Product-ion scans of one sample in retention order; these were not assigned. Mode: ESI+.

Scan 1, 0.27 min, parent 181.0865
big peaks, > 50 %: [181.0851]
mid-size peaks, 10–50 %: [139.0752; 163.1123; 135.0800; 163.0741; 121.0646; 153.0903]
small peaks, ≤ 10 %: [121.1006; 135.0434; 139.0373; 171.2049; 153.0548; 128.9404]

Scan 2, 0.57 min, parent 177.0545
big peaks, > 50 %: [177.0530]
mid-size peaks, 10–50 %: [159.0790]
small peaks, ≤ 10 %: [68.9915; 110.9418; 70.8870; 69.9273; 127.9933]

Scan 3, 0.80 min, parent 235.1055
big peaks, > 50 %: [235.1062]
mid-size peaks, 10–50 %: [151.0385; 111.0532]
small peaks, ≤ 10 %: [131.9737; 113.9633; 217.1213; 217.1577; 175.1117; 189.1274; 217.0859; 193.1218; 189.0905; 175.0753; 175.1477]

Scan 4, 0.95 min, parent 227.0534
big peaks, > 50 %: [227.0519]
mid-size peaks, 10–50 %: [100.1115; 209.1642]
small peaks, ≤ 10 %: [209.0933; 209.0414; 181.0491; 153.0533; 167.0816; 181.0847; 167.0699; 117.1378; 83.0854; 209.1283; 163.0385]

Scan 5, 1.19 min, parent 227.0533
big peaks, > 50 %: [100.1115; 227.0519; 209.1642]
small peaks, ≤ 10 %: [209.0419; 209.0945; 181.0495; 209.1291; 116.0707; 209.0798; 83.0858; 167.0701; 181.0860; 163.0751; 153.0543]

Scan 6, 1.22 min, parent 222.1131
big peaks, > 50 %: [222.1108]
mid-size peaks, 10–50 %: [204.1009]
small peaks, ≤ 10 %: [176.1064; 204.0641; 204.0280; 176.0700; 204.1364; 162.0907; 160.0753; 194.0807; 178.1224; 178.0857; 162.0544; 180.1013]

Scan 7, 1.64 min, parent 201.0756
big peaks, > 50 %: [201.0726]
mid-size peaks, 10–50 %: [155.0699; 137.0594; 165.0541; 183.0649; 141.0537]
small peaks, ≤ 10 %: [173.0958; 173.0587; 129.1016; 99.0433; 95.0488; 141.0645; 109.0640; 145.0639]

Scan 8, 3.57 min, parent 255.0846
big peaks, > 50 %: [195.0623]
mid-size peaks, 10–50 %: [255.0840]
small peaks, ≤ 10 %: [237.1111; 219.1010; 191.1061; 209.1165; 177.0906]

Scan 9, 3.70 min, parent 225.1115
big peaks, > 50 %: [225.1096; 207.1009]
mid-size peaks, 10–50 %: [179.1062; 165.0904; 189.0903; 161.0956; 163.0724; 207.0649; 179.0700]
small peaks, ≤ 10 %: [193.1331; 165.0543; 147.0798; 137.0955; 151.0749]

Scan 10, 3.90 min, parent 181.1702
big peaks, > 50 %: [181.1693]
small peaks, ≤ 10 %: [135.0800; 163.0749; 139.0749; 121.0643; 153.0905]

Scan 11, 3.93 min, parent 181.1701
big peaks, > 50 %: [181.1693]
mid-size peaks, 10–50 %: [181.0766; 181.0863]

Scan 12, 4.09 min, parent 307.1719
big peaks, > 50 %: [185.1360; 307.1728]
small peaks, ≤ 10 %: [186.1393]

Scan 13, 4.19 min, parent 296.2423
big peaks, > 50 %: [278.1356; 236.0939; 278.1742; 273.0408; 278.1042; 268.0971; 234.1540; 250.1086; 238.1120; 278.2105]
mid-size peaks, 10–50 %: [193.0490; 278.0792; 236.1286; 264.0869]

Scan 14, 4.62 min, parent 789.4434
big peaks, > 50 %: [789.4426]
small peaks, ≤ 10 %: [789.6241; 789.5648]

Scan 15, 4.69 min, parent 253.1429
big peaks, > 50 %: [253.1395]
mid-size peaks, 10–50 %: [235.1313; 195.1009; 193.1213; 217.1218; 193.0855; 207.1007; 189.1266; 235.0966; 207.1369]
small peaks, ≤ 10 %: [165.0905; 151.0749; 179.1056; 221.0789]

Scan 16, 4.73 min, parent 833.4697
big peaks, > 50 %: [833.4685]

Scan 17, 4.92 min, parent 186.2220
big peaks, > 50 %: [186.2211]
small peaks, ≤ 10 %: [130.1586]

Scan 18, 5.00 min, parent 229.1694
big peaks, > 50 %: [229.1694]
small peaks, ≤ 10 %: [201.0900; 201.0540; 211.1111; 187.0746; 187.1112; 201.1264; 211.0745; 127.1223]

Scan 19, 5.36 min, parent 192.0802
big peaks, > 50 %: [192.0774]
mid-size peaks, 10–50 %: [169.0642]
small peaks, ≤ 10 %: [160.0750; 164.0804; 164.1062; 146.1033]

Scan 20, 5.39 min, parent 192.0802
big peaks, > 50 %: [192.0806]
mid-size peaks, 10–50 %: [169.0643]
small peaks, ≤ 10 %: [160.0749; 164.0779]

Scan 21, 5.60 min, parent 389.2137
big peaks, > 50 %: [389.2123]
small peaks, ≤ 10 %: [343.2087]

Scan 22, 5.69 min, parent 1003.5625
big peaks, > 50 %: [1003.5613]
mid-size peaks, 10–50 %: [551.3018; 493.2630; 533.2934; 475.2498]
small peaks, ≤ 10 %: [105.1313; 939.2766; 257.1543; 521.6596; 609.3347; 422.2408; 73.9620; 186.7800; 455.3625]

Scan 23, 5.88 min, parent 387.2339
big peaks, > 50 %: [387.2344]

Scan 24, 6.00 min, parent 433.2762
big peaks, > 50 %: [433.2750]
mid-size peaks, 10–50 %: [432.2633]

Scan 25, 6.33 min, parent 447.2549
big peaks, > 50 %: [447.2505]
small peaks, ≤ 10 %: [401.2496]

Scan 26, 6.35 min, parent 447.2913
big peaks, > 50 %: [447.2979]
small peaks, ≤ 10 %: [401.2525]

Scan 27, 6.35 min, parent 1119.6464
big peaks, > 50 %: [1119.6429]
mid-size peaks, 10–50 %: [551.3009; 609.3409; 591.3329; 533.2902]
small peaks, ≤ 10 %: [667.3796; 493.2589; 494.0730; 552.3052; 668.3908; 649.3702; 132.0193; 1009.1113; 937.5136]

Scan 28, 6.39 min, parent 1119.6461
big peaks, > 50 %: [1119.6443]
mid-size peaks, 10–50 %: [551.3021; 609.3433; 591.3329; 493.2599; 533.2930]
small peaks, ≤ 10 %: [667.3765; 610.3381; 552.3033; 534.2928; 649.3696; 397.1055; 1111.0209; 810.0720]

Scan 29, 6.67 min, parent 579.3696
big peaks, > 50 %: [579.3695]
mid-size peaks, 10–50 %: [578.3580]

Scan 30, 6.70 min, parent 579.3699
big peaks, > 50 %: [579.3693]
mid-size peaks, 10–50 %: [578.3578]

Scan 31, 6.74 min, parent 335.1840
big peaks, > 50 %: [335.1820; 289.1790]
mid-size peaks, 10–50 %: [243.1737]
small peaks, ≤ 10 %: [271.1685; 317.1726; 205.1196; 225.1634; 275.1624; 277.1405; 317.2096]

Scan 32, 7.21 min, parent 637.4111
big peaks, > 50 %: [637.4109]
mid-size peaks, 10–50 %: [636.3995]

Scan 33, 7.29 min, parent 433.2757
big peaks, > 50 %: [433.2751]
mid-size peaks, 10–50 %: [432.2643]

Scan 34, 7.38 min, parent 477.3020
big peaks, > 50 %: [477.3012]
mid-size peaks, 10–50 %: [476.2896]

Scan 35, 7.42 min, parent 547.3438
big peaks, > 50 %: [547.3438]
mid-size peaks, 10–50 %: [547.2484]

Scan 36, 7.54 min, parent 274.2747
big peaks, > 50 %: [274.2734]
small peaks, ≤ 10 %: [256.2617; 106.0857; 166.0573; 165.0540]

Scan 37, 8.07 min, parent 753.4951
big peaks, > 50 %: [753.4940]

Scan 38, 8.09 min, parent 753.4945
big peaks, > 50 %: [753.4939]

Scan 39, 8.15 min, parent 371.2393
big peaks, > 50 %: [371.2407]
small peaks, ≤ 10 %: [109.1008; 125.0955]

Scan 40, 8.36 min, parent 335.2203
big peaks, > 50 %: [335.2172]
mid-size peaks, 10–50 %: [201.1629]
small peaks, ≤ 10 %: [317.2096; 271.2046; 89.0591; 109.1006; 299.1989; 289.2161; 247.1688; 167.1054; 317.2456; 159.1165; 93.0693; 145.1007]

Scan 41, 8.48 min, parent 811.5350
big peaks, > 50 %: [811.5348]
small peaks, ≤ 10 %: [515.8220]

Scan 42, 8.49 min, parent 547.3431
big peaks, > 50 %: [547.3428]

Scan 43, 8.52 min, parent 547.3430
big peaks, > 50 %: [547.3430]

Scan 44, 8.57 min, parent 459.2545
big peaks, > 50 %: [459.2538]
small peaks, ≤ 10 %: [413.2496; 355.2074; 414.2529]

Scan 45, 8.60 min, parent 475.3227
big peaks, > 50 %: [475.3227]
mid-size peaks, 10–50 %: [474.3090; 475.2737]

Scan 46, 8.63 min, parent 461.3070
big peaks, > 50 %: [461.3021]
small peaks, ≤ 10 %: [109.1008; 401.2252; 121.0999; 123.1156; 149.0944; 95.0848; 443.2351; 107.0848; 123.0795; 175.0742; 417.2551; 109.0639; 135.1158]

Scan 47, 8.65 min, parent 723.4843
big peaks, > 50 %: [723.4836]

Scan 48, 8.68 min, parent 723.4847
big peaks, > 50 %: [723.4845]
small peaks, ≤ 10 %: [723.6429; 723.5961]

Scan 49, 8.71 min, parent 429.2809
big peaks, > 50 %: [429.2806]

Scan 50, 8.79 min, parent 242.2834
big peaks, > 50 %: [242.2834]

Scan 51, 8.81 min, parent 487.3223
big peaks, > 50 %: [487.3230]
small peaks, ≤ 10 %: [445.2734]

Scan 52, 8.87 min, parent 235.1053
big peaks, > 50 %: [235.1055; 151.0387]
mid-size peaks, 10–50 %: [111.0532]
small peaks, ≤ 10 %: [152.0419]

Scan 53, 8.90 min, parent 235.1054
big peaks, > 50 %: [235.1056]
mid-size peaks, 10–50 %: [151.0387; 111.0532]
small peaks, ≤ 10 %: [152.0419]

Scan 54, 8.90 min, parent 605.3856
big peaks, > 50 %: [605.3845]

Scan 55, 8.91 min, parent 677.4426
big peaks, > 50 %: [677.4418]

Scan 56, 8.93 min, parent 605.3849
big peaks, > 50 %: [605.3838]

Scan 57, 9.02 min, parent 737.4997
big peaks, > 50 %: [737.4986]

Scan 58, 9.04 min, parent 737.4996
big peaks, > 50 %: [737.4997]

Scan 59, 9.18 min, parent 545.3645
big peaks, > 50 %: [545.3646]
small peaks, ≤ 10 %: [503.3166]

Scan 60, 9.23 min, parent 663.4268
big peaks, > 50 %: [663.4268]

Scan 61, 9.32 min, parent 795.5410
big peaks, > 50 %: [795.5406]

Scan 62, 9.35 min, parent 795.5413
big peaks, > 50 %: [795.5409]

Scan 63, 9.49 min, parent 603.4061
big peaks, > 50 %: [603.4064]
small peaks, ≤ 10 %: [561.3582; 270.1340]

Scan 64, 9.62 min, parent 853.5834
big peaks, > 50 %: [853.5831]

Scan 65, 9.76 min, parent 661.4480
big peaks, > 50 %: [661.4476]
small peaks, ≤ 10 %: [619.3964]

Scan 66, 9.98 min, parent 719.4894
big peaks, > 50 %: [719.4899]
small peaks, ≤ 10 %: [371.1615; 372.1652; 373.1619; 389.1706]

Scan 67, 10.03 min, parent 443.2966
big peaks, > 50 %: [443.2902]
small peaks, ≤ 10 %: [385.2911]

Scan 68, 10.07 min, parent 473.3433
big peaks, > 50 %: [473.3427]
mid-size peaks, 10–50 %: [473.2842]
small peaks, ≤ 10 %: [472.3343]

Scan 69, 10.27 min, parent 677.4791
big peaks, > 50 %: [677.4791]
small peaks, ≤ 10 %: [677.6236; 677.5777]

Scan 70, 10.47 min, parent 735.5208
big peaks, > 50 %: [735.5205]

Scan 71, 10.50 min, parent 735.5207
big peaks, > 50 %: [735.5201]
small peaks, ≤ 10 %: [429.3015]

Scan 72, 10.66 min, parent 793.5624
big peaks, > 50 %: [793.5627]
small peaks, ≤ 10 %: [270.2636]

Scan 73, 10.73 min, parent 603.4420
big peaks, > 50 %: [603.4421]

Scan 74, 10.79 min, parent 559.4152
big peaks, > 50 %: [559.4153]
small peaks, ≤ 10 %: [558.4042]

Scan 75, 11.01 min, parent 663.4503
big peaks, > 50 %: [543.3812]

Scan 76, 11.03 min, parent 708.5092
big peaks, > 50 %: [587.4020; 654.1234; 162.2058]

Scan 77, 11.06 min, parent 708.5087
big peaks, > 50 %: [587.4060]

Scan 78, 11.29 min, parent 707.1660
big peaks, > 50 %: [531.6861]

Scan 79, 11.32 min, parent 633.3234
big peaks, > 50 %: [633.3229]
small peaks, ≤ 10 %: [513.3732; 514.3740; 553.3694]

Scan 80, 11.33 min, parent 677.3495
big peaks, > 50 %: [677.3494]
small peaks, ≤ 10 %: [557.4006; 505.3469; 489.3520; 421.2180; 211.0932; 490.3582; 195.0977; 506.3483; 227.1260; 558.3989; 467.3670; 422.2190; 468.3738]

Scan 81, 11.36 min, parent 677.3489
big peaks, > 50 %: [677.3500]
small peaks, ≤ 10 %: [557.3982; 489.3556; 421.2205; 505.3511; 558.4028; 195.0992; 211.0943; 227.1262; 119.0267]

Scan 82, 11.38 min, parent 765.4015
big peaks, > 50 %: [765.3993]
small peaks, ≤ 10 %: [280.8985; 154.9918; 256.9397; 645.4431; 597.9877; 200.9312; 600.4981; 672.8532; 213.2440; 465.0191; 274.9496; 187.0325; 80.1040]

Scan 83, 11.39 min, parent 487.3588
big peaks, > 50 %: [487.3583]
mid-size peaks, 10–50 %: [487.4104]

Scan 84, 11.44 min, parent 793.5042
big peaks, > 50 %: [793.4971]
mid-size peaks, 10–50 %: [481.2750; 535.3207]
small peaks, ≤ 10 %: [681.3662; 123.0405; 373.9097; 291.1566; 501.0260; 173.9469; 128.0811; 100.9010; 668.5472; 475.4982; 230.2145]

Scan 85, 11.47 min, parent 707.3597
big peaks, > 50 %: [707.3528]
small peaks, ≤ 10 %: [281.2102; 263.1983; 451.2280; 519.3604; 427.3147; 587.4073; 225.1091; 505.3474; 451.2915; 409.3055; 149.9919; 211.0959; 226.8064]

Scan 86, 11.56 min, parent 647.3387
big peaks, > 50 %: [647.3381]
small peaks, ≤ 10 %: [527.3903; 391.2058; 489.3519; 567.3726; 553.4423; 55.9251; 475.3327; 261.0982; 154.8219; 518.8068; 181.0822; 587.4893; 214.0567]

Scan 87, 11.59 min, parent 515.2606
big peaks, > 50 %: [515.2601]
small peaks, ≤ 10 %: [395.3085; 142.9377; 435.3047; 149.1321]

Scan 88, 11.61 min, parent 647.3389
big peaks, > 50 %: [647.3383]
small peaks, ≤ 10 %: [527.3899; 528.3939]

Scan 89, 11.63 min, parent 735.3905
big peaks, > 50 %: [735.3907]
small peaks, ≤ 10 %: [615.4412; 616.4425]

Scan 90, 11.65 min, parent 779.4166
big peaks, > 50 %: [779.4161]
small peaks, ≤ 10 %: [659.4690; 660.4710]

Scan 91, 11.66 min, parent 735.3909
big peaks, > 50 %: [735.3904]
small peaks, ≤ 10 %: [615.4442; 616.4376]

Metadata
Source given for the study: environmental samples
Mass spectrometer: LTQ Orbitrap Elite
Setting: coastal air
Site: Imperial Beach
Method: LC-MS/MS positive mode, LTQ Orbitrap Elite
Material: aerosol
Latitude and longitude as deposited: 32.58 N, 117.13 W
Project: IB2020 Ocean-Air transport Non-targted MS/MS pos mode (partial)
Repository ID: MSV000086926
